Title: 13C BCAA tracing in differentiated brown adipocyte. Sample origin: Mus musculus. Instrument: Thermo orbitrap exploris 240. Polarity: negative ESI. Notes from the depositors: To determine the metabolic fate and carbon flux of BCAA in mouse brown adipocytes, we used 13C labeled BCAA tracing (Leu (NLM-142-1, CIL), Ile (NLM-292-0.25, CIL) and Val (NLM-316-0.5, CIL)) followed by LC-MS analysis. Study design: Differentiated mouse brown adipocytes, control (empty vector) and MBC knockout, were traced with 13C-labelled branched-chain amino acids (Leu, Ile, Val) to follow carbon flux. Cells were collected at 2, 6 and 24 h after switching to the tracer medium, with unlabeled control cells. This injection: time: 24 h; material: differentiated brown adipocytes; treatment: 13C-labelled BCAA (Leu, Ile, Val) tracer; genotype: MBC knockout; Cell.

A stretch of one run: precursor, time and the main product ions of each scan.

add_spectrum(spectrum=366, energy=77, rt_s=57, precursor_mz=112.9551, ions=[(68.9958,100),(41.0033,77),(95.9523,70),(84.9931,26),(112.9551,14),(79.9574,8),(40.0194,3)])

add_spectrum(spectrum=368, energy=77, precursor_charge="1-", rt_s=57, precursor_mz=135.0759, ions=[(135.0760,100),(106.0777,4),(89.0430,2),(109.9421,1),(90.0827,1)])

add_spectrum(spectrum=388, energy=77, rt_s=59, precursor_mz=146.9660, ions=[(61.9884,100),(45.9935,3)])

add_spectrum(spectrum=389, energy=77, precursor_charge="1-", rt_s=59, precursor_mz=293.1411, ions=[(135.0759,100),(175.0683,6),(61.9884,2),(59.0139,2)])

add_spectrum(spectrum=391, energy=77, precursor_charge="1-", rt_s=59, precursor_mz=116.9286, ions=[(116.9287,100),(99.9258,32)])

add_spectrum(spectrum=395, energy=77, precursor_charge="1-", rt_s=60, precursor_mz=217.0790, ions=[(135.0760,100),(59.0139,12),(174.9926,3)])

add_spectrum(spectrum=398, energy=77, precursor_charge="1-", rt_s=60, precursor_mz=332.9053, ions=[(61.9884,100),(122.9758,96),(59.0139,74),(79.9572,50),(94.9810,17),(146.9659,14),(80.9651,14),(135.0763,14),(207.0140,11),(94.0117,10),(325.1237,10),(57.9757,10),(57.0539,10)])

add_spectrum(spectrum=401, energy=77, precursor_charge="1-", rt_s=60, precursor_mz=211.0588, ions=[(61.9884,100),(129.0558,72),(135.0760,6)])

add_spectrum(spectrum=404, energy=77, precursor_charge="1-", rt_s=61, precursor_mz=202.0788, ions=[(158.9775,100),(59.0140,7),(129.0562,3),(116.1972,2),(173.3689,2),(52.2095,2),(71.3140,2),(94.7119,2),(111.1715,2)])

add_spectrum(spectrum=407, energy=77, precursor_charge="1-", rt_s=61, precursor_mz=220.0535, ions=[(61.9884,100),(135.0760,18),(101.9809,6),(116.9680,2)])

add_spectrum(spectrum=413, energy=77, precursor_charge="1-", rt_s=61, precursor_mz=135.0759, ions=[(135.0760,100),(106.0776,4),(89.0429,1),(94.0859,1)])

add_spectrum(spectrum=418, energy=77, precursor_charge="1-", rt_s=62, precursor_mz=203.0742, ions=[(158.9776,100),(55.8970,20),(51.7864,18),(49.5254,17),(91.1433,17),(66.3911,17),(134.3683,17),(94.5333,16),(64.6409,16),(145.2299,15),(46.7088,15)])

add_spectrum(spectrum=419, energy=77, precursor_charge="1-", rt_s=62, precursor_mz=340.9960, ions=[(129.0558,100),(187.0145,53),(144.9618,40),(188.9517,32),(61.9884,23),(74.9620,6),(184.9276,4),(59.0140,3),(92.9284,3),(228.9444,3),(79.9575,3)])

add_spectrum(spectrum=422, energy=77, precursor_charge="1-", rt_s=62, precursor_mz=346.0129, ions=[(135.0760,100),(193.0346,55),(144.9619,43),(188.9516,34),(74.9620,5),(61.9884,4),(228.9442,4),(89.9491,3),(92.9280,3)])

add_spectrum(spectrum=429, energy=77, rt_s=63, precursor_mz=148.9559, ions=[(61.9884,100),(63.9927,98),(79.9574,51),(118.9080,34),(121.0298,26),(95.0506,18),(41.9986,17),(103.9823,10),(121.0490,9),(90.0379,9),(72.8810,9),(83.1051,8)])

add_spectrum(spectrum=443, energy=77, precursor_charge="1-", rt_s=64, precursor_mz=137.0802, ions=[(137.0802,100),(111.9376,58),(94.9807,14),(79.9573,13),(61.9884,10),(93.0347,9),(76.9701,5),(66.0097,5),(109.9424,4),(110.9456,4),(77.9656,4),(99.9260,3),(51.9606,3),(65.9987,2)])

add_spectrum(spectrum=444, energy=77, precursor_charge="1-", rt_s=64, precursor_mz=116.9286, ions=[(116.9287,100),(99.9259,32),(100.9260,1)])

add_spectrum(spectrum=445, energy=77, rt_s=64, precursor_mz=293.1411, ions=[(135.0760,100),(61.9884,30),(59.0139,16),(122.9759,16),(221.1548,11),(175.0680,8),(236.1059,7),(79.9574,7),(220.1471,5),(174.9931,4),(190.0558,3),(97.0660,3),(293.1412,2),(144.0457,2)])

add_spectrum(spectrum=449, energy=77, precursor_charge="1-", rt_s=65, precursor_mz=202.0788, ions=[(158.9775,100),(59.0139,15),(117.9289,6),(92.9281,5),(137.9409,4),(160.9568,4),(79.9575,3),(135.0766,2),(49.0409,2),(156.9291,2)])

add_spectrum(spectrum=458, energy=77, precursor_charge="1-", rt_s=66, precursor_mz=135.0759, ions=[(135.0760,100),(106.0777,4),(89.0430,1),(49.0157,1)])

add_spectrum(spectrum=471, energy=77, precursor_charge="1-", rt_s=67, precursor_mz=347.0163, ions=[(135.0760,100),(193.0345,58),(144.9618,47),(188.9516,39),(61.9884,11),(228.9440,5),(92.9280,4),(146.9664,4),(74.9620,4),(89.9492,4),(59.0140,4),(119.9471,3),(192.9591,3)])

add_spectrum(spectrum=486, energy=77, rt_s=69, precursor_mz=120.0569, ions=[(120.0570,100),(61.9884,87),(79.9574,77),(91.0587,11),(45.9935,7),(89.9657,2)])

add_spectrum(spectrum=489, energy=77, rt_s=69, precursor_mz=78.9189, ions=[(78.9189,100)])

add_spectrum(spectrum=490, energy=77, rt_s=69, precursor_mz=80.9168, ions=[(80.9169,100),(80.9652,2)])

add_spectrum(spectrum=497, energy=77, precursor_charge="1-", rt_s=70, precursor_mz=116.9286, ions=[(116.9287,100),(99.9259,31)])

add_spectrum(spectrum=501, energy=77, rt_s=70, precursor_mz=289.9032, ions=[(61.9884,100),(144.9619,14),(135.9211,11),(188.9518,6),(146.9660,5),(78.9190,5),(74.0071,4),(59.0140,3),(136.8779,2)])

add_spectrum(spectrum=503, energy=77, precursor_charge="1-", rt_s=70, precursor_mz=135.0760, ions=[(135.0760,100),(106.0776,3),(89.0429,1),(109.9421,1),(98.9502,1),(96.0747,1)])

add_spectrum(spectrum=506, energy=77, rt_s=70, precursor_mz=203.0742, ions=[(128.6044,100),(119.3496,93),(46.5573,92),(86.4273,85),(134.2658,85),(49.1116,75),(67.1061,71),(55.6663,66)])

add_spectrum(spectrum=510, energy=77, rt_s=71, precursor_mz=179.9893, ions=[(179.9890,100),(78.9189,31),(68.9958,26),(61.9884,18),(148.0405,5),(99.9258,4),(79.9574,2),(94.9252,2),(63.0093,2),(80.9168,2),(78.0894,2),(91.8799,2),(70.8766,2),(140.8694,1)])

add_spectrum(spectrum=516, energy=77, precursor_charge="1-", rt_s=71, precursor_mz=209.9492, ions=[(61.9884,100),(209.9492,29)])

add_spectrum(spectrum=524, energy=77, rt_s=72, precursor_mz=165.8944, ions=[(80.9169,100),(61.9884,70),(165.8945,13),(45.9935,3)])

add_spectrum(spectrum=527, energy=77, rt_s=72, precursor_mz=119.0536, ions=[(119.0537,100),(61.9884,85),(79.9575,69),(91.0586,35),(76.9701,16),(90.0553,9),(101.9242,6),(45.9935,5),(94.9809,3),(75.0638,3),(60.9751,3),(89.9658,2)])

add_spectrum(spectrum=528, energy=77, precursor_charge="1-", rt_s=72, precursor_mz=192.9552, ions=[(148.9560,100),(146.9588,2)])

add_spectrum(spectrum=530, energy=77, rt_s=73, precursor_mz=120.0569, ions=[(120.0570,100),(91.0587,11),(61.9884,8),(79.9574,8),(75.0639,1),(61.0596,1)])

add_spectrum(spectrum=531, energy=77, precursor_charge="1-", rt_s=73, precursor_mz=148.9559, ions=[(63.9926,100),(61.9884,82),(121.0296,75),(79.9576,46),(118.9081,39),(95.0503,17),(63.9625,14),(68.0716,11),(55.9353,10),(71.0516,10)])

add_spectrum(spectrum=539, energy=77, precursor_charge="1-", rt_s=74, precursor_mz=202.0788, ions=[(158.9775,100),(59.0139,17),(117.9289,8),(92.9283,7),(79.9576,4),(120.0569,4),(69.9434,4),(89.9625,4),(118.9272,3),(66.0101,3),(92.8668,3),(61.9380,3)])

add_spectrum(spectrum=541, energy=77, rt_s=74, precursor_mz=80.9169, ions=[(80.9169,100)])

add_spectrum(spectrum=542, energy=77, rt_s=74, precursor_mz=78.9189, ions=[(78.9189,100)])

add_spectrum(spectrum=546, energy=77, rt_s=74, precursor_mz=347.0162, ions=[(135.0760,100),(193.0346,50),(144.9619,45),(188.9517,35),(61.9884,9),(74.9619,6),(92.9282,4),(228.9445,3),(146.9663,3),(192.9590,3),(80.9170,3)])

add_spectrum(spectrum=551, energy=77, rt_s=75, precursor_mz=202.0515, ions=[(88.6563,100),(123.5805,98),(50.5991,94),(150.6552,92),(152.1511,92),(71.7444,90),(57.3176,85),(104.5634,84),(147.4227,83),(174.3840,83),(46.3027,80),(55.0322,79)])

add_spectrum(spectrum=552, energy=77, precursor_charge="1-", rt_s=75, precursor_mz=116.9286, ions=[(116.9287,100),(99.9259,34)])

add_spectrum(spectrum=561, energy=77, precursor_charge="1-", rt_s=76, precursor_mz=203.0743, ions=[(158.9777,100),(75.6058,50),(160.6831,46),(67.2041,43),(126.5597,43),(72.4859,42),(47.8440,42),(161.1187,41),(80.2047,40)])

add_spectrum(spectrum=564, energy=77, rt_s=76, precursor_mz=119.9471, ions=[(91.0587,100),(79.9574,28),(61.9884,20),(89.0430,8),(75.0639,7),(61.0641,6),(97.1110,6),(48.9851,6),(41.0149,6),(92.0334,6),(90.9661,6)])

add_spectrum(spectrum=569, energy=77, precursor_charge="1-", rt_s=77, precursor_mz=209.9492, ions=[(61.9884,100),(209.9491,23)])

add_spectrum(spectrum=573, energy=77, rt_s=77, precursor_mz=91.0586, ions=[(91.0586,100),(73.6151,1),(66.6629,1),(44.2434,1),(44.0994,1),(50.8172,1),(58.9128,1),(46.7397,1),(56.4747,1)])

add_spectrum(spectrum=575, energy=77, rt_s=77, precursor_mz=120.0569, ions=[(120.0570,100),(91.0587,12),(61.9884,3),(79.9575,2),(65.9969,1),(98.9500,1),(43.9679,1)])

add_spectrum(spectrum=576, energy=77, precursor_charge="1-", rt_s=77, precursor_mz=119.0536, ions=[(119.0537,100),(91.0587,32),(61.9884,26),(79.9574,15),(90.0553,9),(76.9701,6),(60.9887,3),(75.0637,2),(60.9752,2),(89.0429,1),(101.9243,1),(94.9807,1),(44.0114,1)])

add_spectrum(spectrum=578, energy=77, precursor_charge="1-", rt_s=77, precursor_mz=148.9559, ions=[(63.9927,100),(61.9884,92),(121.0296,72),(118.9081,60),(79.9575,17),(43.9092,11),(136.9321,10),(69.0756,9)])

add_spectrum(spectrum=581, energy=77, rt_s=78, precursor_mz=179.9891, ions=[(179.9891,100),(68.9958,22),(120.0567,11),(78.9189,10),(61.9884,10),(79.9574,4),(45.9934,2),(91.9462,2),(148.0406,2),(99.9259,2),(153.9518,1)])

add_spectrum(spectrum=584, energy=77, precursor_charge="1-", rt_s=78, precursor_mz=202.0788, ions=[(158.9775,100),(59.0139,8),(79.9576,3),(92.9281,2),(62.0360,2),(120.0571,2),(117.9290,2)])

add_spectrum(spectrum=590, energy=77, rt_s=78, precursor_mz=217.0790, ions=[(135.0760,100),(59.0139,27),(61.9884,7),(174.9926,6),(171.8856,3),(125.8927,2)])

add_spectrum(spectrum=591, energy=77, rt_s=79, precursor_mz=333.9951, ions=[(120.0570,100),(61.9884,46),(146.9591,46),(190.9488,33),(178.0157,32),(180.0126,26),(119.9472,13),(121.9441,7),(94.9252,7),(122.9760,6),(78.9191,6),(163.8969,4),(79.9576,3),(91.9460,3)])

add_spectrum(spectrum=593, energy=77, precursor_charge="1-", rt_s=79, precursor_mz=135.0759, ions=[(135.0760,100),(106.0776,5),(89.0429,2),(124.0269,1),(47.0622,1),(116.9768,1)])

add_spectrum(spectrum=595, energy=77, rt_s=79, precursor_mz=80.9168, ions=[(80.9169,100),(80.9653,2)])

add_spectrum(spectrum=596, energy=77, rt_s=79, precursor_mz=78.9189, ions=[(78.9189,100)])

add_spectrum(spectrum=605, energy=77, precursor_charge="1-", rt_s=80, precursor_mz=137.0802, ions=[(137.0803,100),(111.9376,43),(94.9806,16),(79.9575,11),(61.9884,10),(93.0347,10),(76.9702,9),(110.9454,7),(78.9589,5),(66.0099,4),(41.9985,4),(65.9987,4),(65.0145,4),(78.9192,4)])

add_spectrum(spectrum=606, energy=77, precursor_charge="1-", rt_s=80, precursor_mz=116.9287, ions=[(116.9287,100),(99.9258,31),(59.0139,1),(100.9260,1)])

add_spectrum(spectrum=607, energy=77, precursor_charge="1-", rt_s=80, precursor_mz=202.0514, ions=[(96.8147,100),(46.6612,92),(50.4257,90),(138.8860,87),(120.0570,84),(47.8215,84),(99.3026,83),(104.8031,79),(58.4810,78),(83.1202,78),(47.3550,77),(100.2830,76),(174.8118,75),(133.2811,75)])

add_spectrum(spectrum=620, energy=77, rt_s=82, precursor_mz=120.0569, ions=[(120.0569,100),(91.0586,11),(61.9883,4),(79.9574,3),(60.9887,1),(86.0148,1),(75.0636,1),(40.9729,1)])

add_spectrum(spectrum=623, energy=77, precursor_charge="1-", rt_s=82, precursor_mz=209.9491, ions=[(61.9884,100),(209.9491,28)])

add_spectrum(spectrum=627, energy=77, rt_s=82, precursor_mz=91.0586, ions=[(91.0586,100),(59.0138,2),(48.9081,1),(56.9016,1),(74.8853,1),(70.0765,1),(83.9153,1)])

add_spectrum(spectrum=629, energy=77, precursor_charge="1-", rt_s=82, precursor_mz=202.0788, ions=[(158.9775,100),(59.0139,12),(120.0574,3),(121.0296,3),(117.9291,3),(100.9264,3),(129.0562,2),(57.0065,2)])

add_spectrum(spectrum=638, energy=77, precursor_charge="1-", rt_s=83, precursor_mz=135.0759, ions=[(135.0760,100),(106.0778,4),(89.0430,2),(109.9422,1),(58.0131,1),(86.8700,1)])

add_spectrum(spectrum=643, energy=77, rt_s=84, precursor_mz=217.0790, ions=[(135.0760,100),(59.0139,32),(61.9884,9),(174.9924,6),(125.8927,3),(171.8857,3),(116.9289,2)])

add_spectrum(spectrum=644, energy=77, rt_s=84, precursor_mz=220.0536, ions=[(61.9884,100),(135.0761,16),(101.9810,6),(59.0140,3),(173.8825,2)])

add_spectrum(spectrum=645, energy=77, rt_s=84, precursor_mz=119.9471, ions=[(91.0586,100),(61.9883,29),(79.9574,20),(75.0636,9),(111.9298,8),(41.9269,7),(62.0437,7),(49.0082,7),(99.8672,7)])

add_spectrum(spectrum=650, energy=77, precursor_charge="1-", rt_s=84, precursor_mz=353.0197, ions=[(79.9574,100),(93.0346,51),(146.9590,51),(190.9486,35),(61.9883,28),(195.0452,16),(188.9517,15),(140.9864,13),(80.9652,12),(273.0927,11),(122.9756,10),(198.9080,8),(144.9619,8),(289.0875,7)])

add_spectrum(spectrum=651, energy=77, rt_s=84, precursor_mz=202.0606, ions=[(120.0571,100),(70.4443,72),(148.4106,72),(73.4066,66),(187.4179,66),(112.8860,64),(138.2728,64),(59.5600,62)])

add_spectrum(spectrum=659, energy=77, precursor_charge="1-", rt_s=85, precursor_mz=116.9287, ions=[(116.9287,100),(99.9259,34),(100.9260,1),(59.0138,1)])

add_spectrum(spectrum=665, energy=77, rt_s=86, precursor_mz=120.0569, ions=[(120.0570,100),(91.0586,12),(61.9884,4),(79.9572,2),(75.0637,2)])

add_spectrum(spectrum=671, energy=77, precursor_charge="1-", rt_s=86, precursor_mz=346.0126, ions=[(135.0759,100),(144.9618,62),(193.0345,56),(188.9516,39),(61.9884,25),(120.0570,19),(192.9591,6),(74.9621,6),(146.9662,6),(89.9489,5),(119.9470,4),(92.9283,4),(228.9445,4),(116.9286,3)])

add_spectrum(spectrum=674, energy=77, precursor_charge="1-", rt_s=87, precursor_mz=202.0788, ions=[(158.9775,100),(59.0138,10),(117.9288,5),(120.0570,3),(159.9809,2),(121.0300,2)])

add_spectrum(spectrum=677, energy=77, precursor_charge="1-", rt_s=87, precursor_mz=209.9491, ions=[(61.9884,100),(209.9492,29),(124.9717,2)])

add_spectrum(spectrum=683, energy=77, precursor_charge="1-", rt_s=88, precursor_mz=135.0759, ions=[(135.0760,100),(109.9421,8),(106.0777,3),(61.9884,2),(89.0431,1),(112.9901,1),(86.0124,1),(47.0622,1)])

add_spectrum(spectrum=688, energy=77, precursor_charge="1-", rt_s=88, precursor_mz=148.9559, ions=[(63.9927,100),(61.9884,88),(121.0295,67),(118.9080,45),(59.0140,15),(41.9986,12),(79.9577,10),(119.9059,9),(115.9000,8)])

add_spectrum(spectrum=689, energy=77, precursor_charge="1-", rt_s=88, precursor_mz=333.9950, ions=[(120.0570,100),(146.9590,52),(190.9488,36),(178.0156,29),(61.9884,27),(180.0126,26),(122.9760,9),(119.9472,8),(79.9575,4),(94.9253,4),(121.9443,4),(76.9592,3),(230.9418,3),(74.9620,2)])

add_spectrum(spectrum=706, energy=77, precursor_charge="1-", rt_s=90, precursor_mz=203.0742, ions=[(158.9776,100),(116.5367,16),(119.6258,15),(164.2861,15),(54.4006,14),(133.8517,14),(61.4369,13),(114.1497,13),(163.6884,13),(75.2295,13),(70.2261,13),(53.7583,12)])

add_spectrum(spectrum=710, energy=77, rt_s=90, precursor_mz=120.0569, ions=[(120.0570,100),(91.0585,11),(61.9883,4),(75.0639,1),(55.0204,1)])

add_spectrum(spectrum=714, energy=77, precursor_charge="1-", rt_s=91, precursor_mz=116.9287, ions=[(116.9286,100),(99.9258,31),(59.0138,1)])

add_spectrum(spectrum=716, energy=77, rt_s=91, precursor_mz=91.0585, ions=[(91.0586,100),(52.7893,2),(57.4153,2),(67.7272,2),(46.1855,1),(47.5329,1),(46.2022,1),(67.9392,1),(59.3673,1)])

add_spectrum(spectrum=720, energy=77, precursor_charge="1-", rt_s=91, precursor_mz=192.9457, ions=[(148.9560,100),(163.0280,5),(192.9460,3)])

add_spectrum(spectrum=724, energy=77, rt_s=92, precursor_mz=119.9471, ions=[(91.0586,100),(61.9884,32),(75.0637,19),(79.9574,15),(89.0430,10),(60.9887,10),(88.9766,9),(106.8752,9),(64.9420,8)])

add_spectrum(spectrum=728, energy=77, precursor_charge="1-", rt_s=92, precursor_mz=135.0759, ions=[(135.0760,100),(109.9421,31),(61.9884,6),(106.0776,3),(66.0098,3),(107.0502,3),(99.9257,2),(79.9575,1),(89.0431,1),(80.9651,1),(126.9914,1)])

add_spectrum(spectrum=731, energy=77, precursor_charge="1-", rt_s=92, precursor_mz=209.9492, ions=[(61.9884,100),(209.9492,25),(124.9716,3)])

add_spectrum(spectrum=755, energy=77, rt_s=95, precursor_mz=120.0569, ions=[(120.0570,100),(91.0586,11),(61.9884,3),(79.9574,2),(60.9885,1),(96.8805,1),(80.0239,1),(40.9084,1),(93.0216,1),(76.9910,1),(79.0928,1)])

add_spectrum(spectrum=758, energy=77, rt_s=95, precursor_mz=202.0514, ions=[(120.0574,100),(124.8466,72),(118.0190,71),(190.8020,65)])

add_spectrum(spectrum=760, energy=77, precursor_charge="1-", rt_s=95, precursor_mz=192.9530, ions=[(148.9560,100),(163.0278,3),(146.9593,2)])

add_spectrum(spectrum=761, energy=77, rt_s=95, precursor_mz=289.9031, ions=[(61.9884,100),(144.9619,12),(135.9211,11),(146.9660,8),(188.9513,6),(119.9472,3),(79.9575,3),(59.0141,2)])

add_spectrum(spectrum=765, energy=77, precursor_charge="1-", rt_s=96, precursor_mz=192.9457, ions=[(148.9559,100),(192.9459,4),(163.0278,4),(146.9593,2)])

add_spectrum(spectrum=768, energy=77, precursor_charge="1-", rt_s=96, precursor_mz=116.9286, ions=[(116.9286,100),(99.9258,29),(59.0139,1),(100.9259,1),(71.0139,1),(73.0296,1)])

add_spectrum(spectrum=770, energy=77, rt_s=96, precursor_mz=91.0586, ions=[(91.0586,100),(68.9629,1),(77.9087,1),(63.9159,1),(68.0207,1),(63.9356,1)])
